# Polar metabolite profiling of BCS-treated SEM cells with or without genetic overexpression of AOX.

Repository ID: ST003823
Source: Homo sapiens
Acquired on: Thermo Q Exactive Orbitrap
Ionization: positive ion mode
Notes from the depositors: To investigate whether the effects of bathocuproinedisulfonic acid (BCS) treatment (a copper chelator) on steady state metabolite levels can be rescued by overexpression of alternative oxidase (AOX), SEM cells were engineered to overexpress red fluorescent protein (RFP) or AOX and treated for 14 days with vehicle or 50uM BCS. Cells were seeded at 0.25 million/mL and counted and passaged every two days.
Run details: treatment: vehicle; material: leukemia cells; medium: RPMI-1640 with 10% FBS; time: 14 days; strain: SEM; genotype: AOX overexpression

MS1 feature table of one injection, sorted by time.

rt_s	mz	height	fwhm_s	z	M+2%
738	823.590	7.9e4	18	2	-
738	154.086	3.8e4	421	-	-
739	828.084	2.6e5	38	-	-
739	827.916	1.8e5	38	3	-
739	993.299	9.9e4	28	-	-
739	296.984	5.1e4	18	-	-
739	286.979	4.7e4	9	-	-
739	152.056	4.1e4	46	-	-
741	243.964	4.9e5	23	1	-
741	234.076	2.0e5	26	-	-
741	993.499	1.4e5	38	-	-
741	259.938	8.8e4	21	-	-
741	206.055	3.5e4	18	-	-
742	505.958	3.5e5	18	-	-
742	189.159	2.8e5	18	-	-
742	319.999	2.6e5	21	1	-
742	385.045	1.7e5	17	-	-
742	345.048	1.2e5	21	1	-
742	278.973	1.2e5	21	-	-
742	499.949	8.3e4	21	-	-
742	387.041	8.1e4	15	-	-
742	271.005	8.1e4	11	-	-
742	827.750	7.8e4	32	-	-
742	993.097	4.9e4	17	-	-
742	988.106	4.8e4	23	-	-
742	292.987	4.7e4	11	-	-
742	830.751	4.6e4	24	-	-
742	322.032	4.1e4	21	-	-
742	521.936	4.0e4	18	-	-
742	250.050	3.7e4	23	-	-
742	522.986	3.5e4	14	-	-
742	266.050	3.4e4	8	-	-
744	304.022	1.4e5	20	1	17
744	823.422	5.9e4	15	3	-
744	361.026	4.9e4	21	-	-
744	477.966	4.4e4	15	-	-
744	543.958	3.5e4	14	-	-
745	284.990	1.0e5	23	-	-
745	483.972	7.2e4	21	-	-
745	527.939	6.4e4	20	-	-
745	546.986	6.4e4	12	-	-
745	507.960	5.6e4	18	-	-
745	383.020	4.8e4	17	-	-
745	906.002	3.5e4	9	-	-
747	828.418	1.7e5	46	-	-
747	993.700	1.3e5	38	-	-
747	993.900	1.0e5	24	-	-
747	994.101	6.8e4	17	-	-
747	823.924	5.6e4	63	-	-
747	364.201	4.2e4	12	-	-
748	306.092	3.0e5	9	-	-
748	328.073	2.2e5	9	-	-
748	828.752	8.2e4	26	-	-
748	361.038	7.3e4	18	-	-
748	830.585	6.8e4	43	-	-
748	263.087	6.8e4	9	-	-
748	240.142	5.0e4	89	-	-
748	344.047	4.6e4	8	-	-
748	378.064	4.4e4	12	-	-
750	464.938	6.8e4	23	-	-
750	70.065	6.5e4	21	-	-
750	370.095	5.5e4	11	-	-
750	218.987	4.8e4	11	-	-
751	115.086	2.8e5	17	-	-
751	112.050	6.1e4	38	-	-
751	191.139	4.3e4	20	-	-
753	402.085	7.0e4	11	-	-
753	185.128	6.4e4	26	-	-
753	431.382	4.6e4	84	-	-
753	708.504	3.5e4	63	-	-
755	407.041	4.8e4	12	-	-
756	221.003	4.9e4	181	-	-
756	296.044	4.0e4	12	-	-
758	142.948	4.0e4	83	-	-
759	369.247	1.6e5	17	1	-
759	424.100	1.1e5	9	-	-
764	584.135	4.7e4	26	-	-
764	212.149	4.3e4	450	-	-
768	161.128	4.6e5	19	1	-
768	144.102	2.1e5	17	-	-
772	830.585	5.2e4	11	-	-
773	828.752	4.7e4	29	-	-
775	308.090	3.7e4	12	-	-
776	405.007	7.8e4	12	-	-
778	563.973	9.5e4	23	-	-
778	830.751	3.9e4	12	-	-
778	830.670	3.5e4	33	-	-
779	545.964	2.0e5	23	1	-
779	586.991	9.0e4	20	1	-
779	561.940	6.3e4	19	-	-
779	598.066	5.9e4	12	-	-
779	567.942	5.2e4	26	-	-
779	621.187	4.5e4	51	-	-
779	175.144	4.4e4	23	-	-
779	243.157	3.4e4	20	-	-
781	152.056	7.9e4	56	-	-
781	562.990	4.6e4	22	-	-
782	368.080	4.3e4	17	-	-
782	347.070	3.6e4	9	-	-
789	706.362	3.5e4	19	-	-
790	366.064	4.4e4	16	-	-
795	230.174	3.7e4	426	-	-
796	101.071	2.3e5	65	-	-
804	988.521	4.3e4	17	-	-
804	988.638	4.2e4	23	-	-
806	127.061	7.1e4	196	-	-
806	988.757	3.9e4	8	-	-
806	988.697	3.7e4	12	-	-
812	199.091	7.6e4	23	-	-
812	177.108	4.6e4	22	-	-
813	988.580	5.7e4	20	-	-
815	347.070	5.4e4	12	-	-
815	705.933	5.0e4	14	-	-
815	617.941	4.0e4	19	-	-
817	154.123	2.5e5	17	-	-
817	388.020	8.1e4	14	-	-
817	366.212	3.7e4	11	-	-
818	366.038	3.2e5	14	1	-
818	276.070	2.4e5	11	-	-
818	286.055	2.3e5	11	-	-
818	476.194	2.2e5	9	-	-
818	246.180	2.1e5	15	1	-
818	194.044	1.6e5	11	-	-
818	258.060	1.3e5	11	-	-
818	136.100	1.3e5	15	-	-
818	687.103	1.2e5	9	-	-
818	90.094	1.2e5	15	-	-
818	137.116	1.1e5	15	-	-
818	212.055	1.1e5	9	-	-
818	385.071	7.5e4	14	-	-
818	468.180	7.3e4	8	-	-
818	84.044	7.1e4	15	-	-
818	154.130	5.9e4	17	-	-
818	84.080	5.1e4	23	-	-
818	422.034	4.9e4	12	-	-
818	464.002	4.2e4	12	-	-
818	204.123	3.7e4	401	-	-
820	555.142	1.2e5	9	-	-
820	100.087	6.9e4	59	-	-
820	382.013	6.7e4	12	-	-
820	681.087	6.2e4	9	-	-
820	322.055	5.4e4	11	-	-
820	240.050	5.1e4	11	-	-
820	407.052	4.9e4	11	-	-
820	714.971	4.9e4	31	-	-
820	423.030	4.7e4	12	-	-
820	344.035	4.5e4	9	-	-
820	425.138	4.3e4	6	-	-
820	326.252	4.2e4	414	-	-
820	400.052	3.6e4	6	-	-
820	286.116	3.6e4	19	-	-
820	186.112	3.5e4	450	-	-
821	857.360	9.0e4	11	-	-
821	143.154	8.4e4	486	-	-
821	401.048	7.0e4	14	-	-
821	779.784	6.5e4	31	-	-
821	993.900	3.7e4	17	-	-
823	779.693	1.1e5	28	-	-
823	621.313	5.5e4	14	-	-
824	714.887	8.6e4	8	-	-
824	779.875	4.4e4	19	-	-
826	714.803	8.8e4	20	-	-
827	779.510	9.7e4	22	-	-
827	779.419	7.1e4	31	-	-
829	714.720	1.4e5	16	-	-
829	779.327	8.2e4	16	-	-
830	779.602	1.1e5	12	-	-
830	714.553	8.0e4	22	-	-
830	857.260	3.8e4	17	-	-
835	714.637	1.4e5	20	-	-
835	715.054	3.5e4	12	-	-
837	993.700	4.5e4	34	-	-
837	993.298	4.2e4	11	-	-
837	123.117	3.8e4	444	-	-
838	714.470	5.5e4	18	-	-
838	403.303	3.8e4	248	-	-
838	192.167	3.7e4	107	-	-
838	197.117	3.6e4	395	-	-
840	185.118	1.6e5	14	-	-
840	253.096	7.4e4	23	-	-
840	175.097	3.9e4	43	-	-
840	175.103	3.7e4	17	-	-
841	70.065	1.7e5	11	-	-
841	175.107	9.9e4	14	-	-
841	75.075	8.6e4	23	-	-
841	125.038	3.9e4	308	-	-
841	368.262	3.8e4	129	-	-
843	158.092	3.2e5	20	1	-
843	130.097	2.3e5	22	-	-
843	175.126	2.1e5	12	-	-
843	175.109	1.2e5	25	-	-
843	175.180	1.1e5	15	-	-
843	179.090	7.7e4	22	-	-
843	157.108	5.9e4	17	-	-
843	175.133	4.2e4	12	-	-
843	356.278	3.6e4	323	-	-
844	176.116	5.4e5	22	1	-
844	197.100	4.6e5	17	1	-
844	185.123	2.3e5	17	-	-
844	218.186	1.5e5	53	-	-
